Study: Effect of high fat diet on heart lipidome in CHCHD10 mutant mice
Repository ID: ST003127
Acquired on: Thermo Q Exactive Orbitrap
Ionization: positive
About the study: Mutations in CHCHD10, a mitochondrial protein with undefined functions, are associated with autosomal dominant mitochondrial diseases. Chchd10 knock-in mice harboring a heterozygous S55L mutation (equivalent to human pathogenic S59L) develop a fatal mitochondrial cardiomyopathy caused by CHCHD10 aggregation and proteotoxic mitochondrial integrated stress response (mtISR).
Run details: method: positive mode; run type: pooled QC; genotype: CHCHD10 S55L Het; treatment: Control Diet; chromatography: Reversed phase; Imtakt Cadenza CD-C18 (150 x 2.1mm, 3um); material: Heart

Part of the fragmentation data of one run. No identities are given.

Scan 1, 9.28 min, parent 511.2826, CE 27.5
52.894;2|58.015;3|88.111;4|102.127;4|142.938;100|208.012;3|223.234;3|330.934;3|370.341;7|388.829;3

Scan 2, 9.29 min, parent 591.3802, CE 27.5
104.107;9|205.760;2|210.940;2|556.170;2|591.379;100

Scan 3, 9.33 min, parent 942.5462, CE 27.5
67.054;2|69.070;2|81.070;8|95.085;3|159.116;2|337.273;100|419.751;2|807.665;2

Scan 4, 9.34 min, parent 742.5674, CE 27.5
61.962;2|89.060;19|133.086;4|176.035;3|177.112;3|184.073;66|229.144;2|247.161;3|311.294;100|337.809;3|513.186;3

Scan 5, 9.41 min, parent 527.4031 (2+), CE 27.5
57.070;13|71.086;17|73.065;5|80.055;4|85.101;19|87.044;6|89.060;100|117.091;4|131.071;5|133.086;72|155.099;5|158.913;42|174.144;4|177.112;34|199.125;5|216.152;3|221.138;6|377.751;4|829.655;5|871.609;5|922.907;4|924.181;4

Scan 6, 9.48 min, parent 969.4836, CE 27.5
97.106;9|107.946;9|198.974;17|278.940;79|337.273;84|346.720;10|461.202;100|553.252;19|615.206;41|633.217;66|675.844;11

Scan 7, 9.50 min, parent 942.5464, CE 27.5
81.070;2|83.086;2|95.085;6|97.101;2|109.101;3|337.273;100|338.276;3

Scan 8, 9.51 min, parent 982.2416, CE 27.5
267.146;13|276.995;11|338.938;13|340.005;100|398.955;13|447.693;12|462.924;14|473.160;19|474.161;15

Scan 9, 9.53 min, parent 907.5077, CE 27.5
55.055;3|67.054;4|69.070;2|83.086;3|95.085;9|107.086;2|109.101;4|121.101;4|184.073;2|239.095;2|240.097;2|337.273;100|338.674;3|363.045;3|397.772;2|546.111;3|625.310;3

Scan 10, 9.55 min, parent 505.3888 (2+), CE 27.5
57.070;22|71.086;23|85.101;10|87.044;8|89.060;100|91.812;8|97.101;7|103.741;5|109.451;6|122.066;5|124.081;8|133.086;73|137.761;5|148.647;5|155.099;11|177.112;44|199.124;7|212.818;5|230.521;5|567.403;7|764.646;6|913.062;6

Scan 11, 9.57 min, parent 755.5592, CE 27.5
54.082;3|59.967;3|126.022;100|184.073;6|204.774;4|220.791;3|260.221;4|319.240;6|337.253;23|355.261;26|462.266;31|480.278;44

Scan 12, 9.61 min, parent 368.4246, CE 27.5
60.081;1|368.424;100

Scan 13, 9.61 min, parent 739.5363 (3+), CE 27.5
57.034;13|59.049;55|60.419;6|76.568;6|83.656;6|84.422;6|87.044;100|91.812;10|101.096;6|117.091;33|126.022;30|155.857;7|175.132;9|233.173;8|234.175;7|280.869;8|462.262;10|771.627;7|950.014;9|1699.112;10

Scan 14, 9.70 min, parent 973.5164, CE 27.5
83.085;6|190.071;5|225.777;5|256.958;9|274.968;100|293.177;5|337.272;47|363.288;45|753.371;6

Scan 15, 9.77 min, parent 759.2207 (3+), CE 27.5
52.381;9|55.065;7|57.034;9|59.049;68|59.942;10|87.044;100|105.400;13|117.091;41|127.955;11|148.359;10|167.055;11|175.133;18|184.073;86|236.556;10|299.062;40|300.061;17|359.028;20|388.651;12|388.700;10|2273.358;16

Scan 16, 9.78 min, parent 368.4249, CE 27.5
368.327;1|368.424;100

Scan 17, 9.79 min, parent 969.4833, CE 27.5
56.984;5|62.930;5|94.989;5|182.973;7|185.974;8|198.974;15|278.940;26|337.274;29|338.278;7|363.292;9|447.900;7|461.203;100|478.441;7|553.251;28|615.204;38|664.853;8|712.114;8|904.000;8

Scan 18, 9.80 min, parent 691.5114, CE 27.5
285.346;4|353.228;23|409.255;23|463.310;4|560.163;4|567.764;3|691.510;100

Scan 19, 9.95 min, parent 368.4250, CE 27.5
60.081;1|368.424;100

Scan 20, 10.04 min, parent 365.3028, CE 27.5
98.918;6|160.991;5|203.051;5|334.415;4|365.302;100

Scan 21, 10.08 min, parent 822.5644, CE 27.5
86.096;6|184.073;100

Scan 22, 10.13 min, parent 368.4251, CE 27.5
60.081;1|368.424;100

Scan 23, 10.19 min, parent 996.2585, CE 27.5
104.858;7|107.909;7|136.839;7|139.185;7|219.211;9|237.219;10|340.004;100

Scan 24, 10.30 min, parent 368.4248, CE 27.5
92.102;1|368.424;100

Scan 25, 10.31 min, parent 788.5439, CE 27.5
87.044;3|184.073;100

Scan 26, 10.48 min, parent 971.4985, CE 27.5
59.887;8|72.884;9|73.009;9|124.830;8|168.199;9|198.974;16|278.941;97|296.950;48|337.273;100|339.290;99|617.221;14|633.214;18|635.233;16

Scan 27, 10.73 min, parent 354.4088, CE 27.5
103.075;1|354.408;100

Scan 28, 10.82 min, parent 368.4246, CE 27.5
80.948;1|81.069;1|101.059;1|133.149;1|180.905;1|214.045;1|282.032;1|316.768;1|368.424;100

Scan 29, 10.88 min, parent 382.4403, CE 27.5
87.044;4|90.977;1|101.040;1|178.957;1|190.129;1|341.397;4|382.440;100

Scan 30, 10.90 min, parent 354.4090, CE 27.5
103.075;3|294.025;1|354.409;100
